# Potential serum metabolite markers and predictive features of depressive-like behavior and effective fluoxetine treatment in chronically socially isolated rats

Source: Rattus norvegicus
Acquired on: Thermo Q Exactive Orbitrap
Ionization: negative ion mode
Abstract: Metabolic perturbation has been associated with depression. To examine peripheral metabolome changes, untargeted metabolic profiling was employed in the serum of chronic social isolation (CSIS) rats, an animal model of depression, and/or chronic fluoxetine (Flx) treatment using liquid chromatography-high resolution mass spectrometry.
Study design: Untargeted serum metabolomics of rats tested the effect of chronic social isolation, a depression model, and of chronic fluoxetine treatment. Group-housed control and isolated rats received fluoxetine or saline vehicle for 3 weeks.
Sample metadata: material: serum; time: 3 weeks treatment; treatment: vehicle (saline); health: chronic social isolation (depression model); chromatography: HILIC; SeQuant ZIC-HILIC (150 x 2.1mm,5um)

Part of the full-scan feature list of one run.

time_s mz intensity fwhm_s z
544 62.704 9.0e4 13 -
544 233.155 3.3e4 16 -
547 506.325 5.5e5 17 1
547 266.088 3.9e5 10 -
547 612.388 3.5e5 13 -
547 610.372 2.0e5 17 -
547 142.094 1.2e5 13 -
547 163.062 8.1e4 23 -
550 608.358 3.2e5 13 1
550 552.331 3.1e5 13 1
550 562.316 2.7e5 17 1
550 62.928 1.5e5 13 -
550 141.086 9.6e4 13 -
554 154.059 3.8e5 10 -
554 132.869 3.3e5 13 -
554 135.086 3.2e5 13 -
554 720.395 3.2e5 13 1
554 255.233 3.0e5 17 -
554 152.987 1.6e5 13 -
554 60.262 1.2e5 10 -
554 256.060 1.0e5 13 -
554 582.340 1.0e5 13 -
554 158.047 4.0e4 20 -
557 478.294 3.7e5 13 -
557 466.294 3.2e5 17 -
557 544.318 2.6e5 13 1
557 61.591 1.3e5 13 -
557 122.026 7.2e4 17 -
560 452.278 5.6e5 13 -
560 578.302 5.2e5 16 1
560 604.325 3.5e5 17 1
560 242.052 2.4e5 33 -
560 380.257 1.7e5 33 -
560 734.365 9.9e4 26 -
560 90.019 4.8e4 20 -
560 62.039 4.2e4 13 -
564 378.242 4.4e5 20 -
564 134.866 4.1e5 16 -
564 125.874 3.4e5 13 -
564 230.997 2.0e5 29 -
564 313.056 2.0e5 26 -
564 136.864 1.8e5 49 -
564 151.041 6.8e4 49 -
567 248.034 4.1e5 13 -
567 570.297 4.1e5 16 -
567 89.002 1.1e5 65 -
567 738.397 9.0e4 13 -
567 580.323 7.6e4 13 -
570 215.013 3.6e5 19 -
570 339.898 3.0e5 16 -
570 225.072 2.9e5 13 -
570 285.061 2.8e5 23 -
570 323.036 2.3e5 23 -
570 303.921 2.0e5 19 -
570 341.894 1.6e5 23 -
570 117.057 1.2e5 580 -
570 537.046 1.1e5 29 -
573 85.030 5.7e5 16 -
573 321.039 3.4e5 19 -
573 217.016 3.3e5 16 -
573 246.991 2.7e5 13 -
573 95.015 2.6e5 10 -
573 125.026 2.4e5 13 -
573 376.039 2.2e5 23 -
573 374.042 2.0e5 13 -
573 268.036 1.9e5 19 -
573 89.048 1.1e5 20 -
573 378.036 9.7e4 13 -
573 700.170 7.9e4 26 -
577 75.009 5.1e5 33 -
577 165.041 4.5e5 19 -
577 214.949 4.2e5 29 -
577 146.083 3.9e5 10 -
577 213.017 1.9e5 19 -
577 215.067 1.6e5 19 -
577 155.013 1.6e5 16 -
577 214.991 1.2e5 16 -
577 135.896 1.1e5 29 -
580 105.020 4.8e5 45 -
580 292.140 4.4e5 19 -
580 82.972 3.3e5 16 -
580 328.117 2.7e5 19 -
580 215.116 2.7e5 29 -
580 128.037 2.6e5 26 -
580 200.806 2.3e5 36 -
580 136.893 1.7e5 26 -
580 162.833 1.7e5 16 -
580 160.836 1.6e5 32 -
580 96.923 1.1e5 32 -
580 178.052 1.0e5 58 -
580 330.113 7.9e4 16 -
580 157.038 7.0e4 39 -
583 349.002 3.8e5 16 -
583 134.866 3.6e5 23 -
583 313.097 3.3e5 10 -
583 82.954 3.1e5 29 -
583 123.950 2.7e5 10 -
583 197.023 2.7e5 16 -
583 153.870 2.4e5 26 -
583 173.998 1.8e5 13 -
583 192.052 1.4e5 26 -
583 158.083 1.0e5 71 -
583 159.846 7.9e4 26 -
583 84.952 7.9e4 29 -
586 74.940 3.7e5 13 -
586 160.850 1.8e5 26 -
586 420.513 1.7e5 10 -
586 155.867 1.4e5 29 -
586 221.903 1.0e5 16 -
586 125.002 8.1e4 26 -
590 89.015 4.9e4 39 -
593 134.866 5.4e5 26 -
593 61.988 5.0e5 16 -
593 205.840 4.6e5 13 -
593 207.837 4.5e5 13 -
593 411.123 4.0e5 13 -
593 227.104 2.0e5 13 -
593 511.055 1.4e5 16 -
593 202.109 1.4e5 19 -
593 126.882 6.8e4 36 -
593 170.872 6.6e4 16 -
596 275.054 4.2e5 36 -
596 540.330 2.0e5 36 -
596 102.958 1.5e5 16 -
596 277.051 1.4e5 26 -
599 150.024 4.4e5 13 -
599 190.929 2.1e5 22 -
599 116.908 2.0e5 45 -
599 134.019 8.1e4 26 -
599 120.903 7.7e4 42 -
599 564.331 7.1e4 36 -
602 248.054 4.1e5 13 -
602 293.114 3.8e5 13 -
602 325.997 1.3e5 13 -
602 243.135 7.2e4 29 -
602 544.268 4.7e4 42 -
602 150.999 3.6e4 46 -
606 89.028 4.5e5 29 -
606 225.080 3.7e5 16 -
606 267.072 3.3e5 16 -
606 224.972 2.9e5 16 -
606 178.993 2.6e5 13 -
606 179.070 2.3e5 16 -
606 138.057 2.1e5 10 -
606 89.003 1.8e5 23 -
606 198.024 1.3e5 19 -
606 113.029 1.1e5 19 -
606 91.975 1.1e5 19 -
606 89.035 1.1e5 23 -
606 89.048 9.8e4 26 -
606 145.052 9.3e4 36 -
606 195.052 8.0e4 42 -
609 83.014 4.3e5 16 -
609 99.010 3.1e5 32 -
609 73.030 3.1e5 19 -
609 115.041 2.5e5 19 -
609 107.036 2.2e5 13 -
609 300.076 1.9e5 16 -
609 99.046 1.7e5 16 -
609 60.017 1.7e5 13 -
609 97.030 1.6e5 16 -
609 122.026 1.3e5 39 -
609 82.030 9.4e4 13 -
609 159.031 8.9e4 42 -
609 522.146 8.8e4 13 -
609 73.018 8.4e4 10 -
609 255.072 7.9e4 23 -
609 646.524 7.5e4 16 -
609 132.031 6.3e4 29 -
609 159.067 6.1e4 32 -
609 92.976 6.0e4 148 -
612 126.937 5.2e5 55 -
612 129.057 3.6e5 203 -
612 128.934 3.2e5 88 -
612 72.993 2.6e5 29 -
612 193.036 2.3e5 36 -
612 285.083 2.2e5 23 -
612 367.105 2.2e5 22 -
612 293.049 1.9e5 29 -
612 129.021 1.8e5 43 -
612 306.999 1.5e5 19 -
612 219.015 1.5e5 19 -
612 221.031 1.4e5 16 -
612 163.026 1.2e5 36 -
612 131.047 1.1e5 36 -
612 124.009 9.6e4 23 -
612 340.960 9.0e4 29 -
612 144.031 8.9e4 39 -
612 310.096 8.7e4 19 -
612 139.005 7.5e4 16 -
612 308.996 7.4e4 23 -
612 342.957 6.7e4 32 -
612 133.052 6.6e4 29 -
612 141.021 6.0e4 39 -
612 253.057 5.9e4 52 -
612 111.010 5.4e4 46 -
612 205.036 5.3e4 39 -
612 293.176 5.2e4 52 -
612 114.021 4.7e4 36 -
612 126.021 4.3e4 46 -
